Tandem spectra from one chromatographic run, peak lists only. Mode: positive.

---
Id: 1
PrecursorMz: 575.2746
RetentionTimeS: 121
mass_to_charge: [217.1314, 428.2102, 245.1285, 331.1664, 198.1193, 120.0780, 332.1611, 226.1189, 234.1040, 215.1380, 314.1272, 230.1123, 216.1008, 70.0608, 429.2137, 244.1324, 147.0756, 274.1187]
height: [100.0, 92.1, 67.0, 59.8, 59.1, 50.0, 37.3, 34.6, 32.3, 31.7, 28.4, 23.2, 22.5, 21.6, 20.6, 20.3, 17.0, 16.3]

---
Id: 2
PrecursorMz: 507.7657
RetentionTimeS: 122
mass_to_charge: [217.1183, 314.1717, 363.1778, 474.2114, 266.1228, 345.1676, 208.1059, 110.0705, 346.1548, 155.0895, 342.1817, 237.1154, 473.2240, 300.1429, 191.0810, 491.2357, 328.1791, 286.1426]
height: [100.0, 85.0, 46.2, 39.5, 36.4, 30.2, 22.8, 21.4, 20.7, 19.4, 18.4, 17.8, 17.0, 15.9, 15.2, 14.7, 13.6, 13.0]

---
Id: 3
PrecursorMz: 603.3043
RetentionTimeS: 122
mass_to_charge: [244.1290, 147.0759, 197.1268, 169.1331, 245.1307, 136.0745, 233.1265, 227.1006, 261.1214, 407.1915, 603.3094, 504.2422, 130.0496, 360.1982, 198.1297]
height: [100.0, 18.5, 12.5, 11.6, 9.5, 6.6, 6.2, 6.1, 5.7, 5.7, 5.4, 4.3, 3.5, 2.9, 2.5]

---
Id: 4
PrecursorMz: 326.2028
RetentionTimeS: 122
mass_to_charge: [229.1552, 183.1500, 116.0698, 208.1098, 70.0634, 190.0336, 207.1004, 184.1537, 322.1762, 213.1218, 146.0255, 209.0898, 86.0944, 172.0403, 215.1413, 276.1754, 303.1644, 199.1131]
height: [100.0, 88.3, 72.1, 38.7, 33.1, 31.6, 29.6, 29.1, 27.6, 27.3, 27.1, 25.9, 23.4, 21.4, 21.1, 17.1, 13.7, 12.2]

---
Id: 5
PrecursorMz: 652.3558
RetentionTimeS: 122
mass_to_charge: [314.1717, 217.1193, 339.2016, 315.1768, 634.3564, 322.1802, 208.1056, 226.1166, 276.1744, 181.0973, 209.0953, 296.1643, 211.1417, 635.3631, 321.1952, 340.2000, 419.2291, 652.3553]
height: [100.0, 21.8, 18.7, 12.9, 10.9, 10.8, 8.2, 7.8, 5.6, 4.9, 4.8, 4.7, 4.6, 4.4, 4.1, 3.9, 3.7, 3.6]

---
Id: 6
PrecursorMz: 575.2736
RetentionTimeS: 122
mass_to_charge: [428.2103, 217.1328, 331.1654, 215.1390, 429.2144, 245.1306, 230.1115, 226.1202, 234.1077, 314.1320, 575.2798, 130.0602, 218.1335, 341.1698, 350.1963, 70.0616, 183.1496, 240.0430]
height: [100.0, 68.7, 52.2, 37.9, 32.4, 30.0, 27.8, 27.2, 23.6, 23.4, 20.9, 19.2, 17.9, 17.0, 16.5, 14.6, 13.5, 12.9]

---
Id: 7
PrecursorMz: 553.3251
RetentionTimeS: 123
mass_to_charge: [244.1282, 211.1450, 212.1035, 147.0773, 183.1459, 245.1285, 169.1288, 310.2111, 213.1186, 229.1631, 227.0985, 304.0974, 282.2192, 553.3298, 130.0493, 195.0724, 440.2703, 230.1096]
height: [100.0, 26.8, 18.7, 14.9, 13.9, 10.2, 10.1, 8.1, 7.4, 6.9, 6.8, 6.8, 6.7, 6.7, 6.5, 5.8, 5.2, 4.9]

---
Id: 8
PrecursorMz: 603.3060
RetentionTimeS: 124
mass_to_charge: [244.1301, 147.0765, 197.1285, 169.1329, 407.1929, 245.1320, 603.3123, 261.1228, 233.1274, 227.1038, 360.1908, 136.0748, 504.2412]
height: [100.0, 11.4, 11.1, 9.1, 7.8, 6.5, 5.9, 4.4, 4.1, 3.7, 3.6, 3.6, 3.0]

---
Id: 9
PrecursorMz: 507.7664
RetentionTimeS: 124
mass_to_charge: [217.1177, 314.1701, 266.1243, 363.1805, 110.0705, 474.2056, 345.1678, 235.1158, 209.0920, 155.0908, 218.1243, 315.1735, 473.2279, 191.0814, 249.1055, 180.1113, 446.2236, 346.1548]
height: [100.0, 38.1, 36.2, 33.5, 27.6, 23.3, 14.7, 14.0, 12.8, 12.6, 12.4, 12.4, 11.3, 10.8, 10.3, 10.2, 10.0, 9.5]

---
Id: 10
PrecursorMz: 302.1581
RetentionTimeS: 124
mass_to_charge: [169.1335, 233.1278, 136.0738, 197.1282, 70.0626, 147.0757, 227.1058, 130.0494, 107.0512, 244.1252, 72.0771, 137.0699, 151.1228, 200.1138, 68.0459, 198.1260, 154.0122, 98.0593]
height: [100.0, 72.9, 67.7, 67.1, 42.7, 41.0, 35.3, 22.2, 20.3, 16.7, 14.3, 12.0, 11.7, 11.3, 9.8, 9.6, 9.4, 9.2]

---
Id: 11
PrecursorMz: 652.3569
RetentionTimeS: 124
mass_to_charge: [314.1714, 217.1178, 339.2068, 208.1064, 315.1752, 634.3610, 321.1920, 322.1762, 276.1709, 198.1198, 211.1422, 218.1197, 209.0955, 181.0975, 427.2541, 180.1127, 207.0969, 391.2388]
height: [100.0, 18.8, 13.4, 9.7, 9.0, 8.8, 7.9, 6.4, 5.9, 4.6, 4.5, 4.1, 3.9, 3.7, 3.7, 3.6, 3.4, 3.4]

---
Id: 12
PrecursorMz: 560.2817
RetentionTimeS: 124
mass_to_charge: [217.1184, 231.0985, 203.1036, 218.1248, 70.0647, 185.0939, 232.0964, 204.1020, 86.0966, 330.2073, 101.0676, 140.0672, 344.1873, 244.1311, 245.1140, 141.1015, 158.0803, 310.1227]
height: [100.0, 48.1, 31.7, 10.4, 5.0, 5.0, 4.8, 4.6, 4.2, 3.9, 3.7, 3.4, 3.2, 3.0, 3.0, 2.9, 2.6, 2.3]

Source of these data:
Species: Pseudomonas aeruginosa
MS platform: microTOF LC
Study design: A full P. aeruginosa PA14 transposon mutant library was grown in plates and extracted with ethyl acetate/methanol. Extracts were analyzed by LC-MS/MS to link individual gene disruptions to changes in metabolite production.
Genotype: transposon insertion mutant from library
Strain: PA14
Extract: ethyl acetate/methanol
Study: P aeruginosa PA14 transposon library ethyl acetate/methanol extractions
